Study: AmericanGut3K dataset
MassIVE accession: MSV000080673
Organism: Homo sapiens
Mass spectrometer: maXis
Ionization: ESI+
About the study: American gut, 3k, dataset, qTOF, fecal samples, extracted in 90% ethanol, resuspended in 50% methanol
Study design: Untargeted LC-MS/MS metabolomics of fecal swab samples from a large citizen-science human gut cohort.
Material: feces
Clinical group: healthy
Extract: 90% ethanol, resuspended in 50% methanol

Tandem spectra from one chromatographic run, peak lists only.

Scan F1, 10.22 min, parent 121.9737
108.9355   1000

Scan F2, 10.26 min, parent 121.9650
121.9657   1000, 103.9596   12, 103.9442   14, 98.9501   25, 80.9399   20

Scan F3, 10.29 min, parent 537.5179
537.5105   1000, 535.4642   43, 535.3061   71, 529.5151   37, 523.2463   39, 490.9338   37, 480.3626   39, 473.3040   37, 467.1768   40, 466.8979   39, 401.9974   47, 369.3315   115, 368.3231   37, 356.3140   67, 355.0166   36, 354.2966   47, 340.2867   93, 325.9950   40, 309.9148   50, 298.0210   54, 295.1480   42, 285.7057   43, 283.2619   56, 282.2811   256, 271.0775   60, 269.0720   42, 267.3266   43, 266.2047   39, 199.1726   36, 199.1205   70, 197.1043   39, 191.0331   67, 188.1286   37, 187.1221   96, 177.0822   37, 171.1248   36

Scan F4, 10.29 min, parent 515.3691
513.4080   572, 513.3723   388, 513.3175   428, 512.9952   326, 512.3723   1000, 505.6677   530, 479.2907   469, 470.3147   694, 469.3103   326, 467.3093   449, 457.3454   367, 454.3831   694, 452.0547   633, 445.0307   449, 411.2590   428, 399.2371   388, 352.8365   428, 350.2340   530, 304.9816   367, 283.8057   388, 279.0062   326, 256.2606   755, 254.0441   347, 211.0432   510, 210.8891   469, 179.0112   572, 175.1511   388, 170.0274   674, 169.0012   551, 120.0890   530

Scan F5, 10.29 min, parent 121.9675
121.9659   1000, 103.9530   39, 80.9395   19

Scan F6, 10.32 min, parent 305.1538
303.0355   329, 212.2328   605, 190.0233   1000, 170.0307   434, 168.0391   645, 148.0034   250, 91.0545   289

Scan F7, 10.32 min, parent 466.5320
466.5374   1000, 464.3226   120, 452.2979   92, 406.2943   39, 400.0119   46, 396.2800   53, 348.2352   64, 343.2377   41, 329.0254   46, 255.2357   46, 229.2319   69, 200.9775   76, 163.0721   80, 161.0237   64, 147.0147   67, 123.0391   46, 89.0590   37, 80.9463   57

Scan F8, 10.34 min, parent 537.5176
537.5184   1000, 535.2227   29, 521.6646   26, 517.9928   27, 479.3356   41, 465.7726   33, 428.1046   36, 369.3257   62, 367.1931   26, 362.9411   59, 357.1629   39, 356.3406   41, 355.3086   104, 343.3079   33, 342.9087   35, 341.2884   41, 340.2933   50, 333.9991   38, 303.0057   33, 299.2960   39, 286.9938   39, 284.2875   39, 283.2901   106, 282.2807   76, 276.9491   26, 256.2629   38, 247.0609   45, 226.9521   32, 213.1435   50, 188.1247   36, 187.1200   74, 163.0043   51, 157.0735   42, 147.0138   48, 101.0703   54, 89.0610   33

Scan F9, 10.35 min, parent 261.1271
261.1288   1000, 176.1048   42, 161.1259   42, 136.1172   81, 90.9761   55

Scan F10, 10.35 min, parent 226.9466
211.1663   60, 203.0118   68, 196.0911   58, 168.1796   58, 167.1685   46, 158.9640   172, 158.9423   46, 143.0001   51, 111.1192   56, 90.9763   1000

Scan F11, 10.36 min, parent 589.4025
589.4075   1000, 587.5495   746, 587.4640   71, 587.4055   198, 587.2718   68, 586.9620   68, 586.4926   77, 586.3958   91, 585.8960   127, 547.9990   68, 461.0992   97, 447.0318   62, 417.2340   65, 407.1908   62, 386.9829   106, 382.9750   68, 365.1311   74, 364.3360   142, 335.2269   106, 321.1672   86, 316.9916   68, 313.3396   103, 272.2054   74, 241.9644   65, 230.9929   74, 229.0775   112, 218.9137   97, 205.0443   74, 173.1496   83, 89.0608   103

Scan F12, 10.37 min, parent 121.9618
103.9507   1000

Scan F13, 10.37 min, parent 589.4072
589.4059   608, 587.5462   1000, 587.4139   696, 586.9274   88, 586.4130   124, 585.9085   170, 585.5245   170, 583.8263   74, 582.0815   81, 498.3401   88, 454.9742   148, 371.2376   127, 361.1040   141, 354.9739   81, 348.6534   95, 319.0119   113, 316.9672   113, 306.2714   92, 286.0295   106, 272.6949   110, 233.0159   81, 175.1281   92, 168.0437   81, 90.9797   78

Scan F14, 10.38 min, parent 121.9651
121.9669   1000, 98.9503   23, 95.0632   31

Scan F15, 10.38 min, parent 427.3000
425.4873   625, 425.2885   791, 425.2330   604, 424.5038   396, 380.9693   354, 367.2169   333, 361.2169   646, 343.2214   333, 326.9539   521, 261.0748   458, 255.0529   562, 237.9802   333, 226.9414   521, 185.1855   667, 178.1160   562, 90.9740   1000

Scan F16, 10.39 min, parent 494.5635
494.5652   1000, 492.7965   18, 492.4268   24, 491.3127   21, 454.3327   13, 453.3453   14, 444.9479   18, 435.2644   13, 427.9785   16, 422.8269   17, 375.0873   26, 360.9834   20, 325.2028   23, 258.9477   18, 242.2774   23, 236.1325   18, 233.0294   19, 226.9528   22, 222.9753   29, 190.9012   29, 190.0040   24, 186.9976   30, 168.0435   34, 161.0649   22, 158.9580   29, 140.0149   33, 98.9835   28, 90.9760   30, 82.9437   26

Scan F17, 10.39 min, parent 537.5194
537.5156   1000, 535.8694   30, 535.5090   45, 535.3434   89, 535.2350   34, 495.9855   41, 493.9863   57, 479.3194   64, 469.9180   45, 370.3256   46, 369.3281   73, 361.1563   30, 355.3041   125, 354.3029   39, 354.2649   38, 331.9371   34, 325.0070   34, 312.3024   43, 299.3045   100, 299.1172   34, 298.9829   48, 283.2856   32, 282.2792   286, 282.2245   46, 248.9920   45, 233.0059   52, 226.0452   66, 213.1465   70, 200.1329   102, 199.1234   98, 190.9025   32, 187.1221   262, 186.1141   98, 168.9855   38, 153.9020   50, 90.9792   34

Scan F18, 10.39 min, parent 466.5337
466.5393   1000, 464.5183   66, 464.3651   70, 463.2742   50, 463.0618   36, 446.3656   62, 437.2318   34, 433.0870   42, 425.1871   74, 415.3174   52, 407.2227   40, 406.9556   32, 403.3223   72, 399.2094   34, 396.9997   44, 314.0491   48, 255.0044   46, 233.0222   68, 229.0068   50, 227.1958   52, 226.9511   81, 223.0988   44, 215.0630   62, 205.1026   50, 197.9853   46, 187.1147   42, 162.0865   56, 135.1170   52, 133.0858   38, 89.0598   42, 81.0290   40, 80.9423   70

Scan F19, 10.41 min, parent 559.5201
559.5204   1000, 556.5328   21, 556.3678   25, 532.2649   14, 515.3601   16, 515.3134   44, 505.2817   16, 501.1659   17, 497.3048   18, 488.9796   15, 457.2913   20, 457.2629   26, 388.1194   27, 383.2338   29, 382.9752   27, 381.8813   20, 378.9336   15, 371.2237   16, 325.9863   15, 312.3007   15, 311.2902   19, 286.1131   22, 285.2985   18, 273.2025   14, 272.1779   27, 266.9810   22, 263.1353   21, 226.9513   18, 216.9258   27, 212.0476   14, 185.1855   22, 181.0838   17, 177.1169   17, 173.1292   19, 168.0305   18, 90.9745   25

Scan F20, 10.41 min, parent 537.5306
535.8020   80, 443.2672   68, 417.0322   80, 400.9960   83, 370.3335   129, 369.3292   292, 355.3018   65, 355.2467   65, 354.3065   163, 315.9760   83, 308.0535   86, 301.3110   86, 299.2954   83, 285.8184   65, 284.2986   65, 283.2740   179, 282.2805   1000, 282.2268   83, 281.2790   77, 265.2729   68, 259.0057   74, 256.2372   92, 254.2510   77, 242.1767   71, 233.0224   74, 230.9876   74, 227.2074   92, 227.1521   77, 215.1648   92, 213.1393   102, 200.1346   65, 199.1196   252, 190.0180   86, 187.1238   434, 132.1694   120, 90.9789   68

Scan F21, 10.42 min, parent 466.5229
464.9987   191, 464.5292   372, 464.4444   351, 464.3084   287, 464.2679   223, 421.3458   372, 399.2485   223, 397.1902   308, 363.2469   351, 348.2133   170, 347.1356   202, 338.2445   319, 329.2145   213, 328.0209   277, 300.7002   330, 286.8140   181, 281.0966   191, 242.0931   213, 234.0912   277, 231.1862   255, 230.9814   340, 230.2561   415, 226.9501   245, 196.0196   181, 175.0318   170, 165.0824   287, 162.9980   191, 161.0205   330, 158.9619   181, 123.1177   245, 119.0058   181, 109.1021   319, 91.9798   223, 90.9764   1000, 81.0701   181

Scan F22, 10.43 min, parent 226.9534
185.1570   64, 158.9606   420, 91.9794   59, 90.9772   1000

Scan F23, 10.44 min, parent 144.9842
144.9819   275, 131.9616   100, 123.9643   27, 122.9697   15, 121.9660   1000

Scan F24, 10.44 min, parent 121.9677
121.9651   1000, 76.0368   13

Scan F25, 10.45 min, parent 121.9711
80.9410   1000

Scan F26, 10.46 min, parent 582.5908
580.5881   52, 580.3782   80, 579.9678   63, 579.3207   121, 540.5826   60, 539.5563   55, 539.5292   66, 538.7397   44, 538.5422   294, 537.6755   69, 537.5366   602, 524.3702   74, 515.3140   80, 464.2774   71, 448.6518   80, 429.2752   44, 414.9310   66, 378.9366   52, 362.3695   52, 330.9788   49, 326.8754   58, 313.2656   55, 313.2017   52, 304.9718   80, 301.3160   58, 301.1310   58, 299.3134   137, 285.1526   74, 283.2862   209, 282.2788   1000, 282.2464   88, 281.2970   140, 253.1890   55, 247.1688   82, 183.0627   91, 121.1055   77

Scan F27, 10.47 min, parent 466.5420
466.5352   1000, 464.4073   26, 464.2625   40, 451.3477   33, 440.0108   48, 437.2406   33, 428.2445   59, 417.3162   38, 400.9960   26, 395.4091   61, 354.3340   28, 299.9818   43, 279.0047   53, 262.1068   51, 240.2724   59, 193.1975   45, 159.1191   35, 147.1153   46, 104.0110   61

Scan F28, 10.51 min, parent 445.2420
445.2404   1000, 443.3323   418, 443.2981   606, 442.9631   82, 442.3791   65, 429.3381   49, 412.1475   68, 399.2623   54, 399.2258   111, 389.3008   84, 326.7656   62, 307.0936   92, 283.1523   128, 234.0162   73, 233.0106   79, 190.9648   68, 147.9942   87, 123.1166   90
